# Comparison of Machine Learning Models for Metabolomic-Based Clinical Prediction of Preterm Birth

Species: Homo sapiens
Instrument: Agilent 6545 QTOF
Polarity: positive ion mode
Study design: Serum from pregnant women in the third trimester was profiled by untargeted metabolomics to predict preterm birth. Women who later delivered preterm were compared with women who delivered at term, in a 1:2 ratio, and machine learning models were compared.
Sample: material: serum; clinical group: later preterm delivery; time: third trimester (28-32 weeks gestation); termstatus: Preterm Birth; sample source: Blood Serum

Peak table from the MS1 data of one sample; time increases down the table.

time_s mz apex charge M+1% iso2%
307 189.089 1.8e3 - - -
307 232.985 1.2e3 - - -
307 384.203 8.5e2 - - -
308 125.095 6.5e2 - - -
308 935.055 5.3e2 - - -
308 990.588 6.4e2 - - -
309 483.293 8.7e2 - - -
309 913.544 4.5e2 - - -
309 109.101 1.4e3 - - -
309 300.216 9.9e2 - - -
309 594.361 8.2e2 - - -
309 167.106 5.6e2 - - -
310 251.088 1.9e3 - - -
310 266.003 4.7e2 - - -
311 269.099 2.3e3 - - -
311 157.133 5.9e2 - - -
311 990.086 5.0e2 1 91 -
311 583.328 1.4e3 1 23 -
311 969.571 4.7e2 - - -
311 291.111 2.1e3 - - -
311 150.091 8.5e2 - - -
311 256.165 7.4e2 - - -
312 406.215 9.6e2 - - -
312 608.375 5.2e2 - - -
312 922.545 4.3e2 1 77 -
312 240.121 1.3e3 - - -
312 164.104 1.1e3 - - -
312 131.085 8.2e2 - - -
312 203.094 5.1e2 - - -
312 553.318 6.6e2 - - -
313 222.148 5.4e2 - - -
313 210.111 5.0e2 - - -
313 209.078 4.5e2 - - -
313 135.044 1.1e3 - - -
313 405.208 1.0e3 - - -
313 107.513 6.3e2 - - -
314 263.125 1.1e3 - - -
314 885.522 4.5e2 - - -
315 194.117 1.6e3 - - -
315 123.057 1.4e3 - - -
315 135.080 5.9e2 - - -
315 217.107 5.7e2 - - -
315 317.192 2.3e3 - - -
315 209.114 1.6e3 - - -
315 207.159 1.6e3 - - -
315 316.172 1.1e3 - - -
315 312.143 8.1e2 - - -
315 266.174 5.4e2 - - -
315 283.150 5.2e2 - - -
315 996.588 4.6e2 - - -
316 670.993 1.0e3 3 115 -
316 513.235 5.5e2 - - -
316 241.140 5.1e2 - - -
316 512.985 4.5e2 2 74 -
316 283.114 2.1e3 - - -
316 243.120 1.1e3 - - -
316 299.182 9.6e2 - - -
317 222.110 8.6e2 - - -
317 428.229 8.3e2 - - -
317 297.130 2.0e3 1 18 -
317 279.119 1.6e3 - - -
317 497.308 7.9e2 - - -
317 171.081 4.7e2 - - -
318 295.151 1.2e3 - - -
318 321.130 9.1e2 - - -
318 186.149 7.2e2 - - -
318 325.170 4.5e2 - - -
318 231.158 3.3e3 1 11 -
318 208.130 2.9e3 - - -
318 206.115 1.5e3 - - -
318 386.240 1.0e3 - - -
318 144.062 7.8e2 - - -
319 480.285 6.3e2 - - -
320 449.234 7.7e2 - - -
320 450.240 7.6e2 - - -
320 327.176 6.5e2 - - -
321 200.128 6.0e2 - - -
321 231.022 2.6e3 - - -
321 223.093 1.5e3 - - -
321 267.156 1.4e3 - - -
321 221.114 2.7e3 - - -
322 325.125 2.0e3 1 16 -
322 245.114 6.6e2 - - -
322 719.444 4.9e2 - - -
322 281.135 8.0e2 - - -
323 275.088 4.6e2 - - -
323 215.065 2.1e3 - - -
323 209.048 1.1e3 - - -
323 163.073 8.4e2 - - -
323 167.038 4.5e2 - - -
324 207.099 1.9e3 - - -
324 218.211 1.8e3 - - -
324 277.141 6.2e2 - - -
324 285.130 2.8e3 - - -
324 153.091 1.2e3 - - -
324 331.171 6.7e2 - - -
324 472.256 4.8e2 - - -
325 223.130 2.8e3 1 14 -
325 197.117 1.4e3 - - -
325 272.185 1.4e3 - - -
326 638.723 2.3e3 2 78 -
326 197.078 1.3e3 - - -
326 641.731 4.5e2 2 69 -
326 213.120 4.4e2 - - -
326 237.109 3.0e3 - - -
326 619.750 2.8e3 2 62 -
326 523.307 1.9e3 1 27 -
326 127.538 5.4e2 - - -
326 630.740 1.3e3 2 68 -
327 493.260 5.5e2 - - -
327 112.084 5.0e2 - - -
327 247.086 1.4e3 - - -
327 101.043 9.7e2 - - -
327 107.070 6.8e2 - - -
327 145.017 5.8e2 - - -
327 494.267 5.3e2 - - -
327 89.060 4.7e2 - - -
328 425.299 2.1e3 1 18 -
328 373.182 1.5e3 1 20 -
328 121.557 5.8e2 - - -
328 221.078 8.3e2 - - -
328 283.114 6.0e2 - - -
328 183.081 4.4e2 - - -
329 91.504 4.7e2 - - -
329 213.049 5.4e2 - - -
329 241.203 2.0e3 2 30 -
329 123.081 1.2e3 - - -
329 223.169 1.0e3 - - -
329 299.182 8.0e2 - - -
329 386.240 6.8e2 - - -
329 227.161 5.0e2 - - -
330 343.171 2.2e3 1 16 -
330 182.190 8.7e2 - - -
330 608.375 6.0e2 - - -
330 125.096 1.6e3 - - -
330 155.060 6.6e2 - - -
330 254.144 5.2e2 - - -
330 199.080 5.0e2 - - -
331 171.101 2.9e3 - - -
331 125.541 2.1e3 - - -
331 268.085 1.7e3 - - -
331 180.033 1.4e3 - - -
331 273.168 1.3e3 - - -
331 603.267 8.0e2 - - -
331 111.544 6.0e2 - - -
331 625.249 4.5e2 - - -
331 139.006 2.6e3 - - -
331 421.179 1.9e3 1 20 -
331 284.057 9.1e2 - - -
331 283.049 8.9e2 - - -
331 253.104 8.0e2 - - -
331 135.048 7.7e2 - - -
331 214.143 6.2e2 - - -
331 143.107 4.7e2 - - -
331 160.057 8.8e2 - - -
331 437.144 6.5e2 - - -
332 230.098 5.1e2 - - -
332 215.127 1.3e3 - - -
332 223.093 1.2e3 - - -
332 277.102 7.7e2 - - -
332 375.197 7.5e2 - - -
332 567.334 1.2e3 1 27 -
332 233.138 7.9e2 - - -
332 156.559 6.9e2 - - -
333 291.120 5.2e2 - - -
333 329.156 4.6e2 - - -
333 225.146 8.1e2 - - -
333 497.308 5.9e2 - - -
333 154.123 4.5e2 - - -
334 137.054 5.7e2 - - -
335 269.135 2.9e3 1 13 -
335 160.991 2.1e3 - - -
335 283.151 1.8e3 - - -
335 202.017 1.2e3 - - -
335 208.035 8.0e2 - - -
335 538.294 4.4e2 - - -
335 197.115 1.3e3 - - -
335 235.154 1.1e3 - - -
335 159.065 6.7e2 - - -
335 263.125 5.4e2 - - -
335 267.120 1.2e3 - - -
335 563.198 6.4e2 - - -
335 217.989 5.0e2 - - -
335 565.195 4.7e2 - - -
336 101.060 1.3e3 - - -
336 208.130 6.8e2 - - -
337 281.098 7.3e2 - - -
337 209.093 7.3e2 - - -
337 611.359 6.3e2 - - -
337 245.174 8.7e2 - - -
337 351.110 6.2e2 - - -
337 377.046 5.7e2 - - -
338 292.070 2.9e3 1 9 -
338 235.092 1.8e3 - - -
338 188.000 1.5e3 - - -
338 71.085 1.0e3 - - -
338 136.056 7.8e2 - - -
338 211.101 7.6e2 - - -
338 345.187 6.5e2 - - -
338 112.990 6.4e2 - - -
338 156.067 6.4e2 - - -
338 86.517 6.3e2 - - -
338 434.159 5.5e2 - - -
338 247.087 5.0e2 - - -
338 189.089 4.9e2 - - -
338 99.080 2.6e3 - - -
338 172.028 2.4e3 - - -
338 465.199 1.3e3 - - -
338 117.091 9.9e2 - - -
338 217.081 9.8e2 - - -
338 202.112 8.6e2 - - -
338 218.087 6.8e2 - - -
338 238.141 6.7e2 - - -
338 201.096 5.7e2 - - -
338 223.049 5.3e2 - - -
338 311.145 4.9e2 - - -
338 403.228 4.9e2 - - -
338 212.098 4.8e2 - - -
338 296.155 4.4e2 - - -
338 307.151 4.4e2 - - -
338 161.064 1.2e3 - - -
338 482.189 7.7e2 - - -
338 360.057 4.4e2 - - -
339 109.101 5.8e2 - - -
339 329.155 4.7e2 - - -
339 419.224 7.3e2 - - -
339 177.088 2.0e3 - - -
339 186.221 9.5e2 - - -
339 167.117 8.4e2 - - -
340 184.206 7.7e2 - - -
340 273.120 5.6e2 - - -
340 164.104 4.5e2 - - -
340 234.112 1.6e3 - - -
340 122.097 5.2e2 - - -
341 235.130 5.3e2 - - -
341 128.107 2.6e3 - - -
341 142.122 6.6e2 - - -
342 205.083 1.4e3 - - -
342 181.120 7.4e2 - - -
342 475.206 1.3e3 1 22 -
343 333.143 1.5e3 1 20 -
343 207.158 1.0e3 - - -
343 158.002 4.7e2 - - -
344 267.156 5.1e2 - - -
344 280.165 5.9e2 - - -
344 489.161 5.1e2 - - -
344 312.216 4.7e2 - - -
344 176.070 6.8e2 - - -
345 463.250 7.2e2 - - -
345 153.128 1.2e3 - - -
345 90.507 1.1e3 - - -
345 228.196 4.4e2 - - -
346 253.140 2.1e3 1 14 -
346 227.164 7.1e2 - - -
346 263.185 4.9e2 - - -
346 151.070 1.1e3 - - -
346 98.984 1.4e3 - - -
346 135.117 7.0e2 - - -
347 315.176 6.2e2 - - -
347 309.226 5.2e2 - - -
347 355.125 4.6e2 - - -
347 538.326 6.6e2 - - -
347 227.125 5.1e2 - - -
347 301.161 5.6e2 - - -
347 310.199 4.5e2 - - -
348 174.091 4.5e2 - - -
348 537.323 3.3e3 - - -
348 309.129 6.5e2 - - -
349 249.109 3.0e3 1 11 -
349 200.128 2.0e3 - - -
349 314.231 9.6e2 - - -
349 265.104 9.4e2 - - -
349 203.104 5.9e2 - - -
349 241.140 1.7e3 - - -
349 274.140 1.5e3 - - -
349 269.098 1.2e3 - - -
349 156.068 8.8e2 - - -
349 239.162 7.4e2 - - -
349 251.088 1.2e3 - - -
349 246.130 1.1e3 - - -
349 507.276 4.8e2 - - -
350 225.110 6.3e2 - - -
350 341.189 5.7e2 - - -
350 279.072 4.6e2 - - -
350 359.007 4.4e2 - - -
350 161.065 1.8e3 2 16 -
350 311.145 1.5e3 - - -
350 296.107 6.4e2 - - -
350 293.053 4.9e2 - - -
350 212.098 3.2e3 2 21 -
350 235.092 2.6e3 - - -
350 188.000 2.6e3 - - -
350 297.061 1.7e3 - - -
350 291.051 1.3e3 - - -
350 117.091 1.2e3 - - -
350 190.000 9.2e2 - - -
350 455.170 7.4e2 - - -
350 314.147 6.3e2 - - -
350 334.137 4.9e2 - - -
350 301.140 4.7e2 - - -
350 259.101 4.5e2 - - -
351 321.121 3.1e3 1 13 -
351 425.211 3.0e3 1 18 -
351 343.066 2.6e3 1 12 -
351 419.194 2.3e3 1 20 -
351 223.048 2.2e3 - - -
351 360.057 2.0e3 - - -
351 71.085 1.9e3 - - -
351 107.966 1.9e3 - - -
351 219.089 1.4e3 2 37 -
351 345.157 9.4e2 - - -
351 203.110 7.4e2 - - -
351 456.140 6.5e2 - - -
351 220.086 6.4e2 - - -
351 263.057 5.8e2 - - -
351 231.106 5.1e2 - - -
351 382.038 4.7e2 - - -
351 90.976 4.6e2 - - -
351 337.093 2.4e3 1 21 25
351 155.038 2.4e3 - - -
351 281.097 2.2e3 - - -
351 229.075 2.1e3 - - -
351 205.083 1.6e3 - - -
351 313.148 1.1e3 2 40 -
351 403.228 1.1e3 - - -
351 377.046 1.1e3 - - -
351 327.142 7.1e2 - - -
351 550.176 6.5e2 - - -
351 331.617 6.3e2 - - -
351 533.186 6.1e2 - - -
351 469.192 5.8e2 - - -
351 462.024 5.1e2 - - -
351 567.167 5.1e2 - - -
351 432.163 4.8e2 - - -
351 217.085 4.7e2 - - -
351 449.221 4.5e2 - - -
351 324.134 1.3e3 2 31 -
352 140.068 6.3e2 - - -
352 203.066 5.1e2 - - -
352 375.234 2.6e3 - - -
353 581.349 2.0e3 1 25 -
353 136.056 1.4e3 - - -
353 237.109 9.8e2 - - -
353 329.192 2.1e3 1 19 -
353 196.130 1.0e3 - - -
353 112.991 8.1e2 - - -
353 241.104 2.0e3 - - -
353 274.658 5.6e2 - - -
353 263.129 5.2e2 - - -
354 172.028 3.2e3 - - -
354 290.044 8.5e2 - - -
354 259.151 4.8e2 - - -
354 98.975 4.5e2 - - -
354 179.599 8.2e2 - - -
354 219.097 6.7e2 - - -
354 129.091 5.1e2 - - -
354 86.517 7.3e2 - - -
354 105.051 4.7e2 - - -
355 123.080 9.2e2 - - -
355 263.125 5.7e2 - - -
355 279.156 1.2e3 - - -
355 156.138 9.4e2 - - -
355 251.125 1.5e3 - - -
356 229.140 1.5e3 - - -
356 179.105 1.1e3 - - -
356 355.125 7.6e2 - - -
356 551.301 5.3e2 - - -
356 273.167 1.2e3 - - -
357 233.078 2.2e3 - - -
357 625.375 1.3e3 1 33 -
357 169.086 5.0e2 - - -
357 223.130 2.5e3 - - -
357 374.213 1.1e3 - - -
357 223.093 8.5e2 - - -
357 420.263 6.8e2 - - -
358 152.016 6.7e2 - - -
358 325.159 4.8e2 - - -
358 287.182 1.2e3 - - -
358 139.112 1.0e3 - - -
359 195.099 1.2e3 - - -
359 209.078 9.4e2 - - -
359 157.122 6.0e2 - - -
359 333.143 1.3e3 - - -
360 144.138 1.4e3 - - -
360 224.126 6.7e2 - - -
361 295.151 9.4e2 - - -
361 346.196 5.8e2 - - -
362 149.023 1.1e3 - - -
362 280.018 9.4e2 - - -
362 239.029 4.7e2 - - -
363 669.401 5.6e2 - - -
363 257.135 4.8e2 - - -
363 203.104 3.0e3 - - -
363 142.122 4.4e2 - - -
364 368.208 7.3e2 - - -
364 247.153 1.2e3 - - -
364 291.117 1.2e3 - - -
364 198.148 6.2e2 - - -
364 128.564 4.5e2 - - -
364 163.568 1.1e3 - - -
